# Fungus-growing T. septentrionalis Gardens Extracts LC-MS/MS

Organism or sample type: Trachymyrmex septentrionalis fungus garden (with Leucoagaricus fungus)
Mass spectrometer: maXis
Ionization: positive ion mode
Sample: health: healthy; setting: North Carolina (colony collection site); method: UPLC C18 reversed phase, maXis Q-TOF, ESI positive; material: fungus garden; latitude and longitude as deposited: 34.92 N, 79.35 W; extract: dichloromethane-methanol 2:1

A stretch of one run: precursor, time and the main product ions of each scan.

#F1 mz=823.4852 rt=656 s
119.9561 [50]
152.1059 [80]
168.0605 [63]
207.1372 [82]
223.0159 [77]
232.0351 [40]
233.1792 [42]
239.1547 [49]
287.1470 [53]
307.2419 [45]
332.2287 [40]
405.2379 [36]
408.2292 [49]
523.4727 [36]
591.3765 [55]
591.4906 [134]
618.2978 [43]
619.9686 [41]
656.3510 [52]
682.8052 [34]
688.5343 [47]
698.4403 [42]
714.3440 [38]
716.5498 [32]
738.4308 [43]
741.9536 [42]
743.9689 [39]
761.5855 [36]
765.4398 [63]
787.0164 [55]
808.2062 [37]
820.6073 [33]
821.4728 [58]
821.5303 [32]
821.5724 [50]
823.4849 [1000]

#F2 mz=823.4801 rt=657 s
112.1101 [75]
149.0448 [68]
181.0999 [86]
262.2508 [55]
299.1579 [78]
341.1625 [71]
343.0267 [29]
350.1991 [39]
365.1644 [46]
437.4005 [63]
447.2842 [38]
476.1399 [85]
496.3196 [90]
531.3592 [38]
655.2493 [77]
655.4797 [31]
686.5167 [41]
687.5428 [28]
688.4366 [32]
698.4334 [41]
704.3734 [60]
706.8107 [79]
724.3569 [56]
725.3647 [28]
736.9924 [57]
739.4473 [41]
740.4747 [28]
763.5381 [42]
806.7079 [29]
819.5574 [33]
821.4621 [40]
821.5569 [71]
823.4868 [1000]

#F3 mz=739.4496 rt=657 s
109.1024 [84]
116.1169 [155]
119.0263 [123]
124.0799 [105]
140.0702 [98]
141.0565 [87]
176.9872 [115]
177.0885 [120]
193.0969 [120]
198.9760 [901]
199.0780 [105]
203.1785 [97]
232.1860 [117]
265.2526 [144]
269.1706 [87]
337.2686 [88]
341.2039 [117]
363.2651 [80]
384.9896 [83]
406.3228 [117]
411.2510 [128]
476.2284 [84]
483.0417 [88]
498.2239 [139]
560.4188 [80]
631.4122 [84]
670.2324 [101]
699.4669 [119]
701.4608 [110]
721.4310 [89]
721.4718 [124]
735.4581 [145]
736.4433 [161]
736.5381 [83]
737.6295 [83]
739.4563 [1000]

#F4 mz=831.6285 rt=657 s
95.0843 [78]
134.1145 [45]
157.1244 [32]
169.9974 [36]
175.1168 [45]
177.1660 [44]
266.0788 [36]
267.0905 [44]
285.1037 [35]
304.9771 [36]
311.2868 [35]
341.0090 [41]
360.1261 [34]
362.3048 [46]
398.1602 [30]
405.1704 [33]
450.7460 [43]
479.2632 [39]
531.4002 [41]
550.3928 [36]
558.2862 [31]
606.3980 [46]
625.4573 [38]
631.5274 [33]
640.5614 [30]
659.4387 [28]
683.4120 [83]
693.5288 [34]
709.4681 [39]
719.4771 [53]
744.5339 [33]
752.9625 [29]
816.5392 [31]
828.1335 [52]
829.6172 [169]
831.6297 [1000]

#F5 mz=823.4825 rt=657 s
181.7925 [22]
189.0043 [49]
231.1259 [43]
233.1791 [80]
308.1413 [56]
351.2160 [48]
365.1654 [39]
379.2094 [68]
479.2466 [49]
522.1439 [44]
527.3542 [28]
537.3979 [55]
538.3350 [42]
606.3530 [22]
619.4844 [49]
623.4974 [41]
625.0363 [44]
685.4182 [44]
687.8943 [33]
724.3651 [56]
753.5888 [21]
785.0168 [36]
787.4272 [65]
807.8137 [48]
809.9138 [24]
819.2026 [39]
820.6003 [36]
820.6547 [41]
820.8571 [57]
821.4678 [56]
821.5754 [49]
821.6337 [49]
821.6884 [29]
821.9096 [59]
823.4905 [1000]

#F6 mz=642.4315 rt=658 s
167.9798 [94]
175.0177 [97]
201.0309 [74]
255.0240 [76]
257.2447 [73]
260.8875 [60]
279.0685 [159]
280.8548 [188]
311.0077 [79]
352.2871 [93]
356.1469 [64]
362.3485 [95]
369.1894 [60]
392.2024 [100]
401.1916 [55]
410.3457 [113]
427.9742 [73]
430.2941 [50]
449.2774 [54]
452.3885 [101]
461.2911 [54]
463.2142 [123]
555.4186 [77]
560.9700 [68]
573.4999 [68]
578.4378 [91]
597.4874 [54]
599.5205 [55]
599.9720 [58]
609.4930 [52]
617.0073 [86]
625.4433 [57]
639.5461 [54]
640.4144 [99]
640.5240 [76]
642.4350 [1000]

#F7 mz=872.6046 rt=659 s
193.1335 [69]
203.0762 [90]
205.0747 [94]
240.9753 [78]
244.1743 [51]
284.9664 [55]
309.2731 [61]
321.0861 [53]
429.2336 [46]
497.2424 [61]
526.2704 [72]
559.5098 [77]
561.3949 [71]
601.1654 [45]
660.4988 [86]
685.4474 [108]
688.4574 [55]
705.4318 [48]
733.2607 [45]
737.6085 [70]
745.4552 [43]
758.5186 [92]
766.5787 [58]
785.9714 [40]
786.9189 [47]
798.0806 [40]
805.5368 [59]
810.4939 [44]
869.4921 [62]
869.6348 [75]
869.7389 [87]
870.0415 [53]
870.2612 [72]
870.4767 [99]
871.0429 [90]
872.6099 [1000]

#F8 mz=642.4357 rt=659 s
135.1146 [48]
201.0294 [118]
231.0372 [74]
279.0793 [117]
279.9286 [66]
281.9233 [56]
301.1571 [64]
306.1157 [59]
327.2258 [73]
383.3668 [37]
400.2094 [40]
442.3947 [37]
477.0339 [39]
489.3029 [42]
516.4808 [39]
537.3423 [47]
543.4434 [39]
547.8914 [37]
558.9374 [51]
575.3530 [56]
583.4450 [48]
622.0715 [39]
640.3010 [41]
640.8962 [62]
642.4360 [1000]

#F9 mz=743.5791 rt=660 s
115.9629 [19]
117.0637 [19]
124.0861 [15]
124.9389 [15]
167.0715 [19]
195.0063 [33]
198.9719 [97]
216.9864 [43]
320.0824 [18]
330.1994 [15]
361.3224 [15]
371.0813 [14]
405.2495 [17]
411.0854 [16]
412.0853 [15]
521.3084 [29]
523.4740 [15]
525.4927 [20]
592.4966 [17]
605.1302 [18]
633.4352 [77]
634.4641 [30]
678.0831 [15]
699.4521 [140]
700.4539 [85]
701.4695 [27]
721.1526 [17]
721.5074 [16]
739.4418 [17]
740.4627 [62]
741.1819 [30]
741.4550 [59]
741.5137 [44]
741.6997 [16]
741.7631 [16]
743.5804 [1000]

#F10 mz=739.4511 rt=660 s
176.9901 [84]
194.9998 [90]
198.9747 [1000]
216.9861 [103]
221.0898 [82]
225.0128 [68]
235.1653 [84]
239.1303 [79]
241.0639 [84]
277.1686 [105]
287.1806 [84]
309.2765 [96]
310.2794 [76]
329.1110 [91]
342.9735 [81]
349.1151 [69]
423.1811 [112]
455.3097 [75]
475.2428 [128]
476.2514 [73]
494.3170 [97]
497.2159 [75]
499.2151 [68]
607.3934 [140]
699.3572 [75]
699.4432 [638]
700.4665 [396]
701.4592 [158]
721.4612 [86]
723.5247 [78]
736.4919 [94]
736.9266 [91]
737.0363 [104]
737.2002 [100]
737.5930 [72]
739.4479 [531]

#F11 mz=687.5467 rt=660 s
107.0860 [140]
172.1208 [90]
173.1289 [111]
195.0016 [105]
201.0353 [152]
203.1810 [150]
224.0694 [125]
239.0878 [124]
241.1737 [93]
245.0974 [69]
273.1096 [115]
279.0767 [296]
323.1348 [245]
349.2741 [137]
356.0365 [108]
415.2838 [70]
468.3814 [86]
495.4442 [136]
503.3434 [108]
505.3050 [71]
505.3528 [623]
506.2424 [85]
506.3435 [98]
507.3381 [71]
519.4754 [71]
547.3379 [95]
601.3104 [79]
619.4271 [80]
624.2831 [87]
642.7914 [96]
661.3891 [98]
665.4070 [73]
684.4318 [95]
685.4363 [1000]
685.5484 [308]
687.5518 [762]

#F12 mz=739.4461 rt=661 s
147.1153 [69]
198.9236 [70]
198.9727 [805]
199.9841 [67]
209.1313 [70]
216.9809 [105]
219.1345 [55]
239.0339 [53]
298.9992 [49]
299.2605 [65]
300.2525 [53]
310.2898 [65]
326.2095 [51]
372.2496 [54]
431.3335 [56]
434.3783 [63]
440.3758 [53]
455.1174 [52]
475.2415 [241]
498.2335 [73]
523.4744 [121]
537.3054 [50]
538.2929 [58]
572.4118 [52]
633.4510 [56]
642.1069 [57]
677.4702 [62]
677.8702 [63]
683.4878 [59]
699.4502 [390]
700.4595 [282]
700.5176 [74]
735.4278 [57]
735.4755 [67]
737.4515 [107]
739.4473 [1000]

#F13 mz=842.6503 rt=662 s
147.1149 [62]
200.1484 [34]
272.0475 [42]
310.9413 [58]
311.0390 [28]
347.2744 [28]
350.2032 [43]
400.1845 [67]
588.5088 [44]
591.4061 [48]
610.0543 [51]
618.4050 [39]
642.0987 [32]
660.9978 [46]
674.3203 [44]
675.3300 [31]
684.5479 [38]
700.5135 [38]
730.5334 [117]
731.5130 [60]
732.5308 [53]
734.5284 [35]
749.3890 [34]
750.7253 [33]
774.6000 [47]
779.2249 [47]
801.4941 [30]
801.5267 [30]
808.0342 [39]
818.9750 [35]
822.5864 [48]
839.2207 [73]
839.8016 [33]
840.6315 [151]
840.8708 [35]
842.6436 [1000]

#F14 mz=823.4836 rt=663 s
167.0484 [22]
179.1050 [27]
185.0943 [29]
232.1050 [24]
278.1334 [25]
290.1360 [27]
329.1682 [29]
340.2083 [29]
350.1891 [48]
391.2812 [46]
444.2663 [23]
452.3045 [29]
482.2339 [21]
575.4385 [21]
583.4598 [22]
631.4221 [29]
666.4675 [22]
685.4256 [53]
687.4763 [49]
688.3769 [26]
720.3481 [26]
737.2798 [25]
738.4295 [33]
739.4590 [31]
757.5078 [24]
758.3648 [30]
758.5205 [35]
803.5319 [22]
814.8690 [64]
819.6192 [64]
819.6793 [27]
820.4844 [20]
820.6309 [57]
820.6811 [24]
821.6578 [40]
823.4810 [1000]

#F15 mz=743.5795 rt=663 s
95.0845 [53]
133.1005 [52]
135.9686 [77]
146.9731 [63]
177.0528 [59]
194.9977 [91]
198.9721 [207]
199.9752 [49]
216.9720 [52]
232.1003 [105]
243.1047 [82]
273.1115 [47]
282.2766 [85]
299.2495 [59]
305.1848 [50]
497.2275 [75]
521.3038 [119]
525.4852 [52]
539.7403 [77]
589.4547 [49]
623.4146 [47]
633.4279 [218]
634.4318 [134]
699.4371 [170]
700.4419 [101]
700.4779 [97]
701.4501 [59]
713.3946 [47]
717.5577 [49]
739.4379 [64]
740.1916 [60]
740.2668 [56]
740.4634 [189]
741.4448 [69]
741.5416 [54]
743.5799 [1000]

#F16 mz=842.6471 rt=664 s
134.0708 [59]
159.1172 [58]
176.9908 [39]
207.0959 [45]
213.1657 [37]
260.1436 [38]
312.2353 [43]
331.1708 [33]
349.2467 [75]
477.2947 [34]
479.3254 [46]
524.4680 [33]
592.2684 [32]
592.4940 [55]
594.8589 [48]
610.9677 [38]
618.3942 [94]
633.4252 [49]
703.9728 [34]
706.5399 [53]
728.4993 [52]
729.5080 [51]
729.5632 [46]
730.5035 [91]
730.5596 [41]
731.5081 [49]
734.5165 [43]
746.7996 [74]
794.3784 [42]
800.0259 [40]
821.1843 [34]
825.5774 [34]
839.6773 [88]
840.1342 [39]
840.6287 [171]
842.6509 [1000]

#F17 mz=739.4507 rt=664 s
121.0983 [109]
128.9761 [117]
135.1126 [104]
171.0008 [83]
198.9706 [368]
199.9703 [89]
230.1443 [90]
299.2554 [180]
303.2193 [86]
311.2961 [108]
334.9982 [71]
413.2986 [97]
425.1865 [112]
438.3646 [148]
475.2401 [227]
476.2534 [108]
479.0204 [75]
497.2181 [151]
509.2767 [79]
523.4206 [87]
523.4754 [181]
538.1569 [75]
547.2516 [71]
570.4048 [137]
592.5013 [83]
599.4722 [97]
642.1415 [82]
669.2463 [93]
699.4467 [375]
700.4544 [203]
704.3120 [77]
719.4868 [71]
736.4474 [75]
736.4981 [79]
736.7018 [121]
739.4517 [1000]

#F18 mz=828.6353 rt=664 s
168.0017 [158]
173.1355 [138]
210.0134 [126]
225.1416 [173]
227.0711 [121]
239.0965 [119]
244.1489 [121]
349.2249 [97]
378.2769 [230]
379.2749 [165]
383.3215 [123]
391.2775 [578]
392.2409 [161]
392.2863 [179]
394.3332 [167]
554.0154 [128]
559.9633 [161]
575.4188 [204]
575.4938 [93]
591.4360 [117]
601.5471 [93]
743.2750 [107]
744.4656 [125]
753.4009 [111]
759.6412 [136]
794.6208 [99]
811.0300 [97]
824.4750 [208]
824.5107 [335]
825.1237 [125]
825.4800 [350]
826.4245 [179]
826.5371 [169]
826.6108 [126]
827.0512 [220]
828.6342 [1000]

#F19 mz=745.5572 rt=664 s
124.9426 [104]
138.1356 [65]
169.9898 [64]
177.0093 [58]
189.1121 [83]
221.1990 [83]
271.1115 [65]
328.2343 [47]
341.1413 [102]
380.1376 [53]
410.1785 [82]
485.2838 [57]
519.0790 [47]
521.3013 [106]
522.3025 [82]
550.3748 [67]
573.4756 [55]
591.4988 [59]
592.4900 [46]
592.5443 [56]
601.9316 [83]
606.4613 [84]
611.5118 [53]
633.4241 [156]
635.4714 [91]
659.9920 [55]
689.5616 [48]
700.4473 [49]
723.3795 [65]
725.4431 [85]
726.2213 [95]
742.4745 [148]
742.5405 [56]
743.5855 [1000]
743.6639 [79]
745.5659 [712]

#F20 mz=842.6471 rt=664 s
162.0359 [49]
180.1032 [58]
226.9371 [34]
253.1925 [42]
269.2500 [39]
290.7007 [45]
314.9883 [33]
322.2086 [43]
361.2284 [51]
405.2581 [39]
429.1768 [36]
572.3588 [49]
591.5200 [34]
611.3441 [35]
611.5378 [48]
618.3731 [70]
618.4084 [33]
678.5072 [40]
688.4189 [32]
697.4434 [83]
698.6975 [51]
728.4714 [37]
729.5037 [38]
729.5492 [30]
730.2742 [31]
730.5317 [132]
731.5098 [122]
732.5540 [51]
759.5251 [39]
792.3593 [30]
822.5529 [78]
833.5448 [37]
839.5860 [43]
840.6510 [201]
842.6453 [1000]

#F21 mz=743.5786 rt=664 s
149.1432 [73]
175.0270 [44]
183.1940 [67]
195.0020 [147]
198.9817 [65]
199.0188 [74]
199.9773 [48]
207.0554 [47]
216.9874 [51]
244.1419 [46]
247.0573 [46]
271.1091 [55]
273.1152 [46]
285.1087 [55]
347.1362 [58]
477.3055 [55]
496.3704 [46]
521.3120 [91]
523.4708 [54]
617.1605 [44]
633.4418 [117]
634.4089 [47]
634.4281 [55]
683.4611 [51]
699.4343 [68]
699.4731 [50]
700.4477 [122]
701.4537 [45]
701.4881 [44]
724.4750 [57]
740.4588 [81]
740.5125 [55]
740.8477 [48]
741.4479 [61]
741.4979 [156]
743.5800 [1000]

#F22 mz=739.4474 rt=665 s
135.1179 [94]
176.9899 [133]
193.0824 [94]
198.9730 [1000]
200.1000 [92]
201.0364 [92]
255.0980 [124]
287.1985 [217]
299.2684 [104]
301.2824 [156]
307.2575 [113]
336.2612 [109]
402.2189 [115]
402.2463 [94]
436.3123 [96]
442.1680 [106]
457.3327 [92]
475.2025 [152]
488.3929 [109]
523.7323 [94]
524.4786 [93]
551.5139 [89]
669.4268 [135]
677.4708 [144]
678.4667 [160]
679.4615 [135]
682.5954 [120]
689.5001 [116]
697.4513 [106]
699.4578 [624]
700.4465 [234]
735.4480 [117]
735.4882 [127]
736.4919 [121]
736.7113 [177]
739.4437 [795]

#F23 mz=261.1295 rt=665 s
95.0599 [164]
112.9698 [200]
136.8514 [51]
149.0756 [170]
217.1628 [170]
259.1126 [133]
259.1485 [90]
261.1273 [1000]

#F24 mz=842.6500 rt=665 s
185.1347 [41]
205.0764 [21]
206.9905 [36]
281.1054 [31]
311.2973 [38]
359.9964 [23]
487.2432 [29]
503.4356 [51]
507.2838 [29]
581.7132 [22]
604.4556 [38]
618.4011 [60]
656.1497 [29]
720.5073 [43]
729.4779 [35]
730.5251 [95]
730.7991 [28]
731.5344 [39]
733.4675 [34]
733.5414 [28]
734.4532 [26]
734.5415 [28]
737.5082 [50]
751.3649 [26]
757.5707 [32]
772.5394 [35]
786.6183 [34]
788.5036 [25]
801.1378 [28]
801.3727 [36]
801.5087 [24]
808.6247 [34]
827.4392 [39]
839.5315 [21]
840.6365 [103]
842.6488 [1000]

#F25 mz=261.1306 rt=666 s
124.0835 [54]
175.1229 [152]
177.1584 [148]
184.0931 [163]
200.8767 [162]
259.1130 [105]
261.1273 [1000]

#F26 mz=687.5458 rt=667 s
163.0148 [68]
176.0368 [84]
195.0105 [52]
201.0368 [44]
202.0956 [82]
242.0648 [66]
254.9769 [72]
279.0786 [44]
323.1189 [71]
325.6922 [60]
340.1304 [48]
343.1751 [44]
366.1336 [52]
373.3172 [64]
383.0342 [53]
389.2488 [46]
397.1390 [50]
398.3902 [52]
425.2031 [51]
495.1944 [44]
503.3163 [45]
505.2935 [63]
505.3431 [250]
506.3631 [44]
553.2504 [70]
617.5138 [66]
629.0848 [52]
641.5676 [51]
643.4365 [89]
643.4736 [102]
643.5087 [117]
646.5791 [69]
685.4422 [112]
685.5306 [71]
685.6027 [65]
687.5452 [1000]

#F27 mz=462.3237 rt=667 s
128.0626 [109]
135.0113 [79]
158.9599 [123]
164.0934 [62]
167.9908 [1000]
184.9841 [59]
196.2457 [90]
322.1152 [100]
377.1832 [65]
383.2581 [60]
419.3120 [96]
434.1228 [67]
460.3886 [76]
462.3212 [51]

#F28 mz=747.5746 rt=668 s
123.1139 [27]
138.1441 [21]
183.0294 [19]
195.0028 [49]
199.0389 [20]
215.0564 [18]
215.1309 [30]
241.0650 [17]
242.0780 [24]
273.1067 [16]
328.1286 [18]
456.2623 [23]
467.3230 [15]
505.2907 [19]
521.3067 [22]
523.3388 [37]
524.3103 [46]
525.3444 [18]
555.3802 [15]
573.4020 [19]
578.3557 [17]
633.4350 [38]
635.4494 [156]
636.4501 [108]
637.3744 [15]
660.4976 [16]
701.4274 [23]
715.5532 [21]
725.4841 [20]
725.5212 [24]
743.5677 [18]
744.5818 [39]
745.1393 [20]
745.5677 [117]
745.6458 [29]
747.5729 [1000]

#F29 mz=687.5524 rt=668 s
138.0688 [275]
141.1033 [197]
171.1153 [162]
195.0005 [292]
201.0259 [497]
203.1020 [190]
217.0824 [143]
226.9481 [242]
261.1302 [245]
261.1931 [205]
271.2358 [213]
279.0533 [202]
279.0826 [280]
286.1409 [247]
323.1310 [323]
324.1435 [302]
361.2025 [210]
377.1907 [178]
383.3108 [162]
398.2668 [202]
483.0100 [145]
505.3322 [1000]
505.4805 [143]
506.3396 [258]
553.0731 [157]
554.9538 [162]
565.4393 [180]
586.5270 [175]
587.4971 [228]
615.6780 [155]
617.5057 [272]
644.4592 [282]
658.3957 [150]
673.7858 [280]
676.1396 [310]
685.4451 [680]

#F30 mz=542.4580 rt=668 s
115.9615 [45]
176.0604 [103]
179.1044 [83]
185.0687 [71]
204.1002 [62]
259.2442 [94]
290.1781 [98]
291.1770 [60]
312.3229 [89]
357.3452 [88]
368.7971 [66]
420.9414 [78]
432.1773 [86]
442.8324 [107]
498.5138 [54]
501.4004 [92]
504.4340 [103]
527.5394 [59]
528.4825 [50]
539.4233 [83]
540.3712 [84]
540.4108 [73]
540.4479 [209]
540.5512 [66]
542.4539 [1000]

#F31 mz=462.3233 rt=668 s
167.9908 [1000]
169.9872 [97]
201.1541 [187]
215.1224 [149]
296.0100 [184]
301.0875 [76]
395.1748 [152]
419.9579 [136]
459.3084 [51]

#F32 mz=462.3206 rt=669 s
106.0682 [88]
158.9660 [36]
159.9627 [91]
167.9948 [1000]
169.0011 [64]
169.9886 [55]
190.9043 [51]
205.0102 [78]
234.1169 [75]
242.0666 [71]
261.0211 [36]
371.2463 [91]
382.4162 [33]
396.2540 [51]
435.2150 [56]
459.2892 [84]
459.5226 [101]
460.3021 [48]
460.3640 [93]
460.3973 [51]

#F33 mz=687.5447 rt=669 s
201.0329 [330]
204.1686 [81]
240.9986 [77]
279.0067 [105]
279.0814 [75]
323.0844 [60]
323.1315 [114]
335.0184 [72]
337.1602 [69]
357.2750 [64]
402.3248 [79]
425.6983 [70]
426.3876 [66]
433.2195 [66]
462.2040 [75]
483.3332 [68]
505.2491 [88]
505.3417 [356]
506.3468 [214]
539.4225 [57]
578.3463 [77]
586.4861 [59]
599.9051 [64]
601.0360 [66]
603.9623 [62]
617.5203 [297]
618.4146 [148]
618.5174 [242]
619.3787 [86]
619.5293 [106]
644.4855 [96]
684.2886 [61]
684.4624 [104]
685.4422 [158]
685.5261 [144]
687.5425 [1000]

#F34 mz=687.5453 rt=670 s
135.0086 [98]
149.1406 [123]
151.0512 [108]
169.0585 [113]
175.0154 [250]
176.1245 [164]
201.0309 [363]
204.1147 [111]
233.9809 [111]
239.1626 [157]
241.1572 [206]
279.0767 [210]
296.2177 [98]
323.1346 [209]
324.1459 [191]
325.3119 [92]
339.3502 [159]
386.3062 [99]
437.2000 [120]
475.2470 [89]
489.3503 [126]
489.3885 [124]
495.4635 [119]
505.3405 [453]
617.5067 [403]
617.5285 [366]
618.5153 [264]
620.5127 [99]
622.4465 [110]
684.5840 [105]
684.6207 [101]
685.4043 [156]
685.4499 [107]
685.4771 [104]
685.5582 [102]
687.5428 [1000]

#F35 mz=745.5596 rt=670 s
181.0814 [46]
194.9996 [66]
239.0531 [58]
261.2495 [70]
281.2244 [35]
287.1838 [62]
292.9678 [55]
306.2070 [41]
317.2162 [53]
381.1235 [45]
384.3177 [35]
487.0359 [37]
503.3027 [34]
516.2526 [46]
521.3101 [137]
545.3255 [43]
550.3817 [43]
576.9453 [39]
617.5068 [36]
633.4189 [193]
634.4179 [73]
635.4557 [109]
635.5002 [70]
636.4695 [83]
662.3666 [36]
681.2637 [48]
687.6151 [43]
700.4557 [137]
701.3446 [49]
705.0154 [47]
725.8075 [63]
726.1625 [53]
726.5016 [59]
729.5641 [35]
743.5973 [227]
745.5585 [1000]

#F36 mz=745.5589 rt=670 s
195.0029 [110]
210.0497 [31]
271.1850 [33]
290.1361 [33]
299.2522 [34]
369.2999 [34]
391.1736 [35]
409.1667 [54]
476.3599 [32]
478.3354 [28]
501.3053 [34]
519.3831 [33]
521.3033 [133]
522.3115 [56]
551.5160 [34]
551.5461 [33]
581.4339 [29]
590.4209 [36]
608.4726 [36]
609.4591 [42]
633.4313 [271]
634.4114 [59]
634.4567 [68]
635.4552 [123]
636.4613 [55]
687.1149 [61]
687.5179 [30]
688.6776 [41]
701.4517 [56]
701.6821 [33]
725.4814 [34]
741.4634 [29]
743.1534 [43]
743.5731 [99]
743.9816 [40]
745.5549 [1000]

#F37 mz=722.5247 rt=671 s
132.9983 [133]
158.1225 [123]
169.0546 [166]
181.9240 [133]
195.0011 [1000]
201.1687 [127]
239.0539 [133]
251.0443 [226]
265.1780 [109]
327.0873 [190]
365.0392 [158]
425.2093 [115]
440.2034 [143]
452.2573 [127]
463.2250 [129]
524.2475 [143]
525.4830 [182]
551.3273 [321]
552.3394 [131]
561.3573 [117]
565.3387 [143]
566.2877 [123]
566.3417 [139]
580.3605 [109]
603.5353 [146]
633.3937 [174]
639.5769 [160]
654.6370 [150]
675.4893 [146]
677.4675 [554]
677.7847 [176]
678.4792 [390]
679.4788 [188]
719.4595 [166]
719.5335 [117]
720.4724 [186]

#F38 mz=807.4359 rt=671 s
109.1000 [118]
152.9393 [100]
198.9722 [167]
217.1017 [99]
236.1017 [169]
292.0585 [164]
325.1185 [91]
328.1277 [113]
342.2094 [169]
355.2390 [78]
442.9653 [106]
449.4297 [163]
463.4333 [106]
469.3236 [124]
480.2794 [79]
494.3851 [100]
497.2243 [72]
590.4717 [90]
597.3687 [76]
637.4130 [81]
639.3415 [72]
641.4313 [75]
739.4504 [1000]
740.4675 [122]
741.4514 [90]
742.4402 [97]
755.3879 [176]
758.5250 [113]
767.5100 [72]
769.5295 [118]
771.4998 [137]
783.9737 [69]
803.5538 [73]
805.2003 [176]
805.5531 [94]
805.6108 [163]

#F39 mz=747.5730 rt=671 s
117.9580 [37]
176.9965 [39]
194.9973 [53]
279.0106 [40]
319.2254 [32]
336.2083 [30]
349.1213 [31]
391.1398 [32]
391.1692 [43]
449.2101 [30]
503.3078 [62]
521.3026 [161]
521.3378 [43]
522.3030 [56]
523.2042 [41]
523.3249 [42]
523.3831 [30]
524.3210 [29]
562.3663 [30]
600.9051 [35]
633.4304 [102]
634.4260 [63]
634.4609 [37]
635.4494 [223]
636.4433 [41]
637.3432 [36]
661.5090 [36]
662.1124 [34]
699.4302 [32]
725.8331 [43]
743.5776 [33]
744.0294 [34]
744.4932 [33]
745.5143 [91]
745.5677 [408]
747.5733 [1000]

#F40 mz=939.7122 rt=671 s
185.9991 [54]
186.1387 [72]
215.1628 [52]
227.0925 [67]
250.1121 [24]
306.7848 [23]
309.2706 [84]
310.2813 [107]
555.3345 [59]
582.1337 [43]
589.3625 [50]
593.4697 [25]
657.3027 [57]
664.0553 [39]
671.2983 [31]
675.2097 [61]
702.4980 [35]
739.4371 [61]
740.4518 [32]
769.2946 [54]
791.5203 [43]
801.0422 [53]
805.3102 [39]
824.4910 [36]
842.9055 [72]
873.0464 [44]
901.6143 [51]
921.6223 [27]
929.6586 [33]
934.8989 [26]
935.4069 [41]
935.5905 [48]
936.6425 [63]
937.0693 [24]
937.5344 [27]
939.7112 [1000]
